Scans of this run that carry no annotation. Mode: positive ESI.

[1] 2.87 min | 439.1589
strong (>30%): 439.1587
medium (5-30%): 202.0624 185.0446
weak (<5%): 259.0798

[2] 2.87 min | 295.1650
strong (>30%): 175.0397 207.0647 147.0434
medium (5-30%): 119.0481 208.0686 176.0404 179.0720 134.0977 157.0388
weak (<5%): 112.1126 200.9879

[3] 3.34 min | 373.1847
strong (>30%): 373.1841
medium (5-30%): 371.1697 343.1738
weak (<5%): 137.0593 177.0540 213.0840 134.0950

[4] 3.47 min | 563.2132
strong (>30%): 167.0704 217.0854 409.0922 231.1016 383.1485
medium (5-30%): 379.0829 391.0842 337.0724 427.1039 385.1633 325.0713 247.0998 291.1012 511.1155 187.0759 215.0714 351.1205 529.1360 168.0728 199.0763 493.1139 349.0720

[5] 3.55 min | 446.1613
strong (>30%): 329.0668 299.0548
medium (5-30%): 163.0400 257.0982 353.0660 395.0786 273.1249 339.0865 413.0906 365.0675 300.0584 325.0692 280.0986 377.0696 383.0788 431.0979 299.1057 317.1172 367.0805 311.0569 330.0742 162.0239

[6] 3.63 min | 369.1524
strong (>30%): 207.0998 369.1510
medium (5-30%): 283.1210 208.0992 307.1214 284.1219 296.1211 223.0893 265.1141 185.0499 325.1390
weak (<5%): 112.9899 214.0823

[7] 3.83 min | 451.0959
strong (>30%): 287.0557
medium (5-30%): 288.0592 389.1466 451.0977 287.1247 269.1059 237.0275 227.0965 177.0067 219.0187 325.0653
weak (<5%): 251.0954 298.9759 245.1075 201.0066 289.0582 158.9978 371.1402 98.9748 280.9652 449.1810 288.1287

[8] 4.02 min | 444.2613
strong (>30%): 303.0504
medium (5-30%): 274.1298 130.0867 444.2614 70.0657 256.1212 292.1390 85.0300
weak (<5%): 275.1314 128.0703 426.2461 109.0278 172.0973 129.0557 127.0414 112.0737 110.0604

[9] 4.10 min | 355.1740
strong (>30%): 355.1727
medium (5-30%): 353.1590 163.0397
weak (<5%): 199.1786 287.0565 149.0710 158.9951 196.0791 153.0375

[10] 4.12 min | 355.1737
strong (>30%): 355.1750 353.1573
medium (5-30%): 145.1040 203.0467
weak (<5%): 287.0599 177.0058

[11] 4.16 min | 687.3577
strong (>30%): 355.1746
medium (5-30%): 356.1776 353.1584
weak (<5%): 357.1804 354.1613

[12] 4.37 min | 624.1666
strong (>30%): 622.0312
medium (5-30%): 287.0561 311.0823 540.0077
weak (<5%): 558.0183 477.9916 312.0858 288.0580

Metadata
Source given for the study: food metagenome
Instrument: maXis
Preparation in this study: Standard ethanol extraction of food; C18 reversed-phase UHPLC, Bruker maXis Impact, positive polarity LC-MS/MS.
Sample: material: Pepper_hot_chili_raw; extract: ethanol; method: C18 RP-UHPLC, maXis Impact, positive LC-MS/MS
Data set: GFOP - Food - Plate13 complex
